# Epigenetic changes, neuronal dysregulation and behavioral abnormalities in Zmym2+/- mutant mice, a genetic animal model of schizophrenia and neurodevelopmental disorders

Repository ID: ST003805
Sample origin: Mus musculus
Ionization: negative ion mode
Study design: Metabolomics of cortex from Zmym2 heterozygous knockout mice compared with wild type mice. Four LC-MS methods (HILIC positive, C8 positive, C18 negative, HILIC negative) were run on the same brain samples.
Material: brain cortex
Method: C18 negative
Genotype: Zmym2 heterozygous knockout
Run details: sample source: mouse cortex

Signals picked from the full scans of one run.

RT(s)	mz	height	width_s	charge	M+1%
854	89.024	8.5e5	4	-	-
854	110.007	4.6e5	4	-	-
855	112.985	1.0e6	9	-	-
855	146.011	3.9e5	7	-	-
856	83.025	1.4e6	2	-	-
856	109.040	6.3e5	1	-	-
856	133.052	4.3e5	1	-	-
856	132.057	3.6e5	1	-	-
856	107.036	1.1e6	1	-	-
856	145.052	6.3e5	1	-	-
856	107.044	5.6e5	1	-	-
856	131.036	4.1e5	1	-	-
857	122.976	1.5e6	3	-	-
857	118.927	6.2e5	3	-	-
858	131.036	3.2e5	1	-	-
859	81.809	3.3e5	4	-	-
859	96.960	1.8e6	1	-	-
859	118.927	6.2e5	2	-	-
859	412.210	2.8e6	3	1	26
859	121.999	2.4e6	29	-	-
859	122.976	2.1e6	11	-	-
859	146.966	1.8e6	5	-	-
859	283.242	1.7e6	3	1	26
859	136.891	1.6e6	2	-	-
859	427.157	1.6e6	2	1	37
859	677.454	1.5e6	2	1	41
859	106.005	1.4e6	3	-	-
859	363.209	1.2e6	2	1	21
859	135.894	6.5e5	2	-	-
859	409.235	5.6e5	4	1	27
859	115.921	5.6e5	16	-	-
859	467.149	3.7e5	3	1	39
859	328.214	3.5e5	2	-	-
859	385.191	3.3e5	3	1	42
860	134.895	2.0e6	1	-	-
861	96.960	1.4e6	2	-	-
861	321.204	3.3e5	4	1	18
861	83.025	9.4e5	1	-	-
862	96.960	1.7e6	1	-	-
862	106.005	1.3e6	2	-	-
862	89.024	7.5e5	6	-	-
863	121.052	4.6e5	2	-	-
863	172.063	3.6e5	2	-	-
863	122.036	3.1e5	2	-	-
863	83.025	2.2e6	1	-	-
863	107.036	2.0e6	2	1	3
863	96.960	1.8e6	2	-	-
863	145.052	1.2e6	1	1	7
863	109.040	8.6e5	1	-	-
863	133.052	7.0e5	1	-	-
863	118.927	6.8e5	2	1	5
863	92.025	6.2e5	1	-	-
863	157.052	5.2e5	2	-	-
863	132.057	4.9e5	3	-	-
863	118.041	3.9e5	2	-	-
863	110.036	3.6e5	1	-	-
863	163.062	3.4e5	2	-	-
864	131.036	9.5e5	2	-	-
864	130.041	7.8e5	2	1	8
864	120.057	5.3e5	2	-	-
864	171.067	3.5e5	2	-	-
864	804.575	2.5e6	7	1	45
864	146.966	1.7e6	4	-	-
864	776.544	8.3e5	6	1	46
864	89.024	7.8e5	2	1	4
864	826.559	6.4e5	6	1	55
864	790.536	5.9e5	9	1	53
864	821.565	5.5e5	9	1	48
864	778.559	5.2e5	7	1	48
864	255.232	4.6e5	9	1	15
864	830.591	4.5e5	6	1	39
864	775.596	3.4e5	7	1	39
865	112.985	9.1e5	2	-	-
865	146.966	1.5e6	2	-	-
866	83.025	1.8e6	1	-	-
866	107.036	1.4e6	1	-	-
866	133.052	4.4e5	1	-	-
867	96.960	1.6e6	2	-	-
867	134.895	1.5e6	2	-	-
867	83.025	2.1e6	2	1	4
867	131.036	1.3e6	2	-	-
867	145.052	1.2e6	2	1	8
867	130.041	1.0e6	2	-	-
867	109.040	8.3e5	3	-	-
867	157.052	6.8e5	2	-	-
867	120.057	6.5e5	2	1	10
867	92.025	6.2e5	2	-	-
867	132.057	5.9e5	3	-	-
867	121.052	5.7e5	2	-	-
867	118.041	4.9e5	2	-	-
867	163.062	3.9e5	2	-	-
867	171.067	3.8e5	2	-	-
867	90.009	3.8e5	2	-	-
867	116.025	3.8e5	2	-	-
867	134.036	3.5e5	2	-	-
867	186.078	3.4e5	2	-	-
867	159.067	3.3e5	2	-	-
867	172.063	3.2e5	2	-	-
869	106.005	1.6e6	4	-	-
869	138.970	4.7e5	18	-	-
